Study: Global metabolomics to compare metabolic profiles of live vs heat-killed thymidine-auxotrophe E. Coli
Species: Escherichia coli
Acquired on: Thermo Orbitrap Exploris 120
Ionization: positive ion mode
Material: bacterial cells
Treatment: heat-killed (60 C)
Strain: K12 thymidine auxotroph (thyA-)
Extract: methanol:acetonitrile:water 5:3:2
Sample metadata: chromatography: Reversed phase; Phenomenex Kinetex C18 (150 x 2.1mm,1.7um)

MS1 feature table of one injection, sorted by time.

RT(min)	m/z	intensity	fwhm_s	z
1.90	420.202	4.2e4	2	-
1.90	253.177	4.0e4	3	-
1.90	221.994	4.0e4	10	-
1.90	129.536	3.4e4	4	-
1.90	111.522	5.1e5	14	1
1.90	186.981	2.1e5	12	-
1.90	178.991	1.8e5	12	-
1.90	115.076	1.7e5	3	-
1.90	213.185	1.3e5	4	-
1.90	186.131	1.2e5	10	-
1.90	233.078	9.4e4	1	-
1.90	371.240	8.7e4	2	-
1.90	288.175	8.6e4	2	-
1.90	357.286	4.4e4	1	-
1.90	179.107	3.8e4	6	-
1.90	249.957	3.3e4	6	-
1.91	411.304	7.5e4	5	-
1.91	309.264	7.2e4	7	-
1.91	183.078	7.0e4	2	-
1.91	111.519	3.3e5	13	-
1.91	91.505	2.1e5	10	-
1.91	219.195	1.0e5	2	-
1.91	193.504	7.6e4	3	-
1.91	353.145	6.0e4	2	-
1.91	268.063	4.9e4	2	-
1.91	184.001	4.7e4	7	-
1.91	216.196	3.9e4	1	-
1.92	200.164	7.5e4	2	-
1.92	222.146	6.2e4	2	-
1.92	183.138	6.0e4	6	-
1.92	326.937	5.2e4	8	-
1.92	200.237	6.2e4	3	-
1.92	359.309	5.2e4	8	-
1.92	112.021	4.1e4	4	-
1.92	229.216	4.1e4	2	-
1.93	226.180	3.7e5	2	1
1.93	295.151	6.1e4	3	-
1.93	269.211	5.2e4	11	-
1.93	416.374	5.1e4	8	-
1.93	398.787	4.5e4	5	-
1.93	318.191	4.3e4	3	-
1.93	386.732	3.9e4	10	-
1.93	323.147	3.5e4	5	-
1.93	308.275	3.4e4	6	-
1.93	388.342	3.3e4	8	-
1.93	131.534	6.6e5	14	-
1.93	244.191	3.5e5	2	1
1.93	266.173	1.8e5	2	1
1.93	132.035	7.9e4	9	-
1.93	384.296	4.6e4	2	-
1.93	320.887	4.0e4	6	-
1.93	249.221	3.9e4	5	-
1.93	367.269	3.5e4	1	-
1.93	130.522	2.4e5	13	-
1.93	230.248	2.4e5	2	-
1.93	290.269	1.1e5	2	1
1.93	175.169	9.0e4	1	-
1.93	199.130	6.1e4	2	-
1.93	301.285	5.5e4	2	-
1.93	157.159	5.1e4	1	-
1.93	362.217	5.0e4	5	-
1.93	250.619	4.9e4	2	-
1.93	389.251	3.4e4	1	-
1.94	387.274	6.2e5	2	1
1.94	405.285	4.3e5	2	1
1.94	422.311	2.7e5	2	1
1.94	112.520	2.0e5	11	-
1.94	369.264	8.8e4	2	-
1.94	450.343	6.1e4	2	-
1.94	367.173	5.8e4	5	-
1.94	285.290	5.5e4	2	-
1.94	272.258	5.2e4	2	-
1.94	255.159	3.5e4	6	-
1.95	186.222	2.8e5	2	1
1.95	245.211	1.6e5	4	1
1.95	288.253	4.5e4	1	-
1.95	311.221	4.3e4	6	-
1.95	357.311	4.2e4	1	-
1.95	311.146	4.1e4	6	-
1.95	364.269	3.5e4	5	-
1.95	216.141	1.9e5	11	-
1.95	331.260	1.3e5	2	2
1.95	273.110	8.5e4	2	-
1.95	661.513	3.8e4	1	-
1.96	385.317	1.4e5	1	-
1.96	267.193	9.8e4	4	-
1.96	357.246	3.8e4	8	-
1.96	365.194	3.6e4	7	-
1.96	244.263	3.5e4	3	-
1.96	294.866	3.3e4	5	-
1.96	227.201	2.6e5	3	1
1.96	197.154	8.4e4	6	-
1.96	354.932	7.8e4	13	-
1.96	288.290	7.6e4	2	-
1.96	240.232	5.6e4	2	-
1.96	324.270	5.5e4	4	-
1.96	304.894	4.9e4	9	-
1.96	334.186	4.1e4	2	-
1.96	237.146	3.9e4	2	-
1.96	418.298	3.6e4	6	-
